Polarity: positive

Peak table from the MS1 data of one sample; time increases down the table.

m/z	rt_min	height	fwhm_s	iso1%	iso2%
189.037	1.81	9.6e0	5	-	-
325.124	1.82	7.6e0	3	-	-
113.035	1.84	7.7e1	6	-	-
319.980	1.84	2.2e1	4	-	-
129.025	1.84	2.2e1	5	-	-
229.159	1.85	1.2e2	3	-	-
594.174	1.85	3.5e1	4	-	-
524.205	1.85	3.5e1	6	-	-
205.125	1.85	2.5e1	6	-	-
269.165	1.86	8.5e1	3	-	-
119.050	1.86	5.9e1	4	-	-
148.063	1.86	1.8e1	6	-	-
380.063	1.86	1.2e1	2	-	-
123.047	1.87	1.1e2	4	-	-
183.096	1.87	9.8e1	4	-	-
289.978	1.87	7.8e1	5	-	-
166.066	1.87	6.7e1	4	-	-
538.121	1.87	4.7e1	5	-	-
308.591	1.87	3.9e1	5	-	-
535.185	1.87	1.8e1	4	-	-
450.213	1.87	1.3e1	2	-	-
159.115	1.87	9.1e0	5	-	-
147.050	1.88	9.8e1	5	-	-
241.161	1.88	7.9e1	5	-	-
290.133	1.88	2.4e1	5	-	-
262.053	1.88	9.8e0	4	-	-
189.958	1.89	3.8e1	6	-	-
102.027	1.89	1.3e1	3	-	-
217.955	1.89	2.5e1	4	-	-
213.133	1.89	1.3e1	4	-	-
170.051	1.90	6.8e1	3	-	-
348.070	1.90	3.7e1	2	-	-
113.969	1.91	3.6e1	4	-	-
163.114	1.92	7.3e0	3	-	-
133.111	1.95	5.5e1	4	-	-
121.070	1.95	2.6e1	4	-	-
121.063	1.95	2.1e1	4	-	-
991.425	1.95	7.1e0	4	-	-
229.155	1.98	7.9e1	5	-	-
242.154	1.98	1.3e1	10	-	-
215.148	1.99	1.1e1	3	-	-
111.028	2.00	1.3e1	10	-	-
166.084	2.00	9.1e0	3	-	-
203.009	2.00	6.1e0	6	-	-
111.984	2.00	4.1e0	5	-	-
116.074	2.02	4.2e1	4	-	-
133.109	2.03	9.5e1	3	-	-
148.065	2.03	1.8e1	4	-	-
145.061	2.03	7.1e0	7	-	-
376.194	2.04	7.1e0	4	-	-
567.178	2.04	6.7e0	3	-	-
474.235	2.05	1.9e1	4	-	-
115.968	2.06	6.1e0	4	-	-
102.092	2.06	5.1e0	4	-	-
150.061	2.07	9.1e0	5	-	-
129.108	2.07	8.8e0	3	-	-
262.152	2.08	7.3e0	4	-	-
143.967	2.09	6.1e0	4	-	-
141.966	2.10	4.9e1	16	-	-
186.966	2.10	1.3e1	4	-	-
491.256	2.10	5.1e0	5	-	-
184.065	2.11	7.4e1	4	-	-
347.135	2.11	3.8e1	5	-	-
163.125	2.11	4.1e0	5	-	-
530.193	2.11	3.0e0	5	-	-
334.167	2.11	1.1e2	3	-	-
649.182	2.12	7.1e0	3	-	-
460.242	2.13	1.3e1	4	-	-
129.103	2.13	1.2e1	2	-	-
111.032	2.13	1.1e1	4	-	-
114.072	2.14	1.5e1	9	-	-
130.969	2.16	3.7e1	11	-	-
143.038	2.16	1.0e1	5	-	-
478.114	2.17	4.7e1	4	-	-
644.288	2.17	3.0e0	6	-	-
481.114	2.18	4.5e1	5	25	-
128.957	2.18	4.2e1	13	-	-
145.932	2.18	8.1e0	4	-	-
130.973	2.22	3.8e1	3	-	-
179.078	2.22	1.5e1	3	-	-
269.121	2.22	3.6e1	3	-	-
111.019	2.23	1.3e1	4	-	-
361.180	2.24	1.8e1	4	-	-
127.044	2.25	1.1e1	6	-	-
492.199	2.25	9.1e0	5	-	-
136.065	2.25	7.2e0	4	-	-
185.951	2.26	4.7e0	5	-	-
296.126	2.27	4.1e1	4	-	-
151.100	2.27	2.8e1	5	-	-
121.032	2.27	1.3e1	3	-	-
100.512	2.27	6.1e0	3	-	-
143.960	2.28	1.1e1	5	-	-
330.118	2.28	8.1e0	4	-	-
310.163	2.30	2.7e1	4	-	-
109.030	2.30	2.1e1	2	-	-
102.087	2.33	9.1e0	6	-	-
341.071	2.34	8.1e0	4	-	-
113.966	2.37	4.3e1	6	-	-
390.191	2.37	5.1e0	3	-	-
169.982	2.38	1.1e1	4	-	-
171.152	2.38	7.1e0	5	-	-
130.063	2.38	7.1e0	4	-	-
461.225	2.38	5.1e0	3	-	-
100.510	2.38	5.1e0	3	-	-
153.023	2.38	4.1e0	4	-	-
179.056	2.39	6.5e1	4	-	-
128.957	2.40	4.5e1	12	-	-
186.965	2.40	2.1e1	4	-	-
116.071	2.40	1.1e1	6	-	-
305.126	2.42	5.6e1	3	-	-
112.965	2.44	9.1e0	5	-	-
104.104	2.44	5.1e0	4	-	-
132.110	2.44	3.0e0	4	-	-
113.968	2.46	4.3e1	5	-	-
149.963	2.46	1.0e1	4	-	-
149.024	2.46	5.1e0	3	-	-
110.019	2.48	7.1e0	6	-	-
142.973	2.48	6.1e0	5	-	-
434.169	2.49	6.1e1	3	-	-
509.182	2.49	3.0e0	5	-	-
452.179	2.49	5.2e1	4	-	-
116.073	2.49	2.8e1	3	-	-
279.111	2.50	5.6e1	4	-	-
279.102	2.51	3.6e1	4	-	-
102.087	2.51	6.1e0	6	-	-
126.957	2.51	4.1e0	4	-	-
100.506	2.53	6.1e0	8	-	-
103.056	2.54	6.7e1	4	-	-
534.226	2.54	4.4e1	3	-	-
388.236	2.54	5.1e0	4	-	-
131.056	2.55	1.0e2	4	-	-
452.170	2.55	6.5e1	4	-	-
462.240	2.55	9.1e0	5	-	-
350.164	2.56	6.1e0	7	-	-
137.062	2.57	6.7e1	3	-	-
169.011	2.57	4.1e0	4	-	-
745.390	2.58	8.1e1	4	-	-
141.968	2.58	3.6e1	6	-	-
338.112	2.59	8.6e1	5	-	-
338.106	2.60	1.1e2	7	-	-
158.969	2.60	7.8e1	15	-	-
113.968	2.60	4.6e1	10	-	-
111.022	2.60	2.1e1	19	-	-
215.145	2.60	2.0e1	4	-	-
331.203	2.60	8.1e0	3	-	-
317.186	2.61	5.6e1	2	-	-
301.152	2.62	4.1e0	6	-	-
203.144	2.63	7.6e1	3	-	-
215.151	2.63	1.3e1	5	-	-
169.060	2.64	3.9e1	4	-	-
155.036	2.65	4.6e1	4	-	-
115.964	2.66	1.2e1	5	-	-
111.984	2.66	9.1e0	4	-	-
158.007	2.66	8.1e0	4	-	-
158.964	2.67	7.6e1	4	-	-
110.016	2.68	6.9e0	5	-	-
117.967	2.68	5.1e0	4	-	-
117.931	2.68	4.1e0	5	-	-
275.108	2.70	1.4e1	3	-	-
422.168	2.71	9.7e1	5	-	-
202.112	2.71	9.6e1	3	-	-
221.130	2.71	9.1e1	4	-	-
143.122	2.71	1.0e1	2	-	-
455.183	2.71	9.2e0	3	-	-
405.146	2.71	5.1e1	3	-	-
166.092	2.71	1.4e1	4	-	-
117.942	2.71	5.1e0	3	-	-
126.959	2.71	4.1e0	5	-	-
116.067	2.72	8.1e0	5	-	-
111.024	2.73	2.2e1	5	-	-
319.134	2.75	1.5e1	2	-	-
182.962	2.75	7.1e0	4	-	-
155.005	2.76	1.2e1	4	-	-
166.099	2.76	1.0e1	3	-	-
159.975	2.76	8.0e0	5	-	-
120.080	2.77	1.2e1	6	-	-
114.974	2.77	1.0e1	4	-	-
461.241	2.80	6.1e0	4	-	-
149.961	2.82	5.1e0	3	-	-
132.108	2.83	4.6e1	3	-	-
157.136	2.84	6.9e0	5	-	-
114.971	2.85	1.0e1	4	-	-
115.962	2.85	1.0e1	4	-	-
529.297	2.86	7.1e0	4	-	-
816.411	2.87	2.6e1	4	-	-
111.024	2.89	2.3e1	5	-	-
514.988	2.89	7.1e0	4	-	-
261.142	2.92	1.7e1	4	-	-
470.149	2.92	1.6e1	6	-	-
112.022	2.92	8.1e0	4	-	-
342.216	2.93	3.6e1	4	-	-
117.977	2.94	4.1e0	4	-	-
141.962	2.95	4.1e1	13	-	-
114.974	2.95	1.8e1	6	-	-
424.180	2.95	9.1e0	3	-	-
540.281	2.95	6.1e0	5	-	-
368.235	2.96	1.3e1	5	-	-
159.962	2.96	8.3e0	4	-	-
391.226	2.96	8.1e0	4	-	-
229.165	2.97	3.8e1	7	-	-
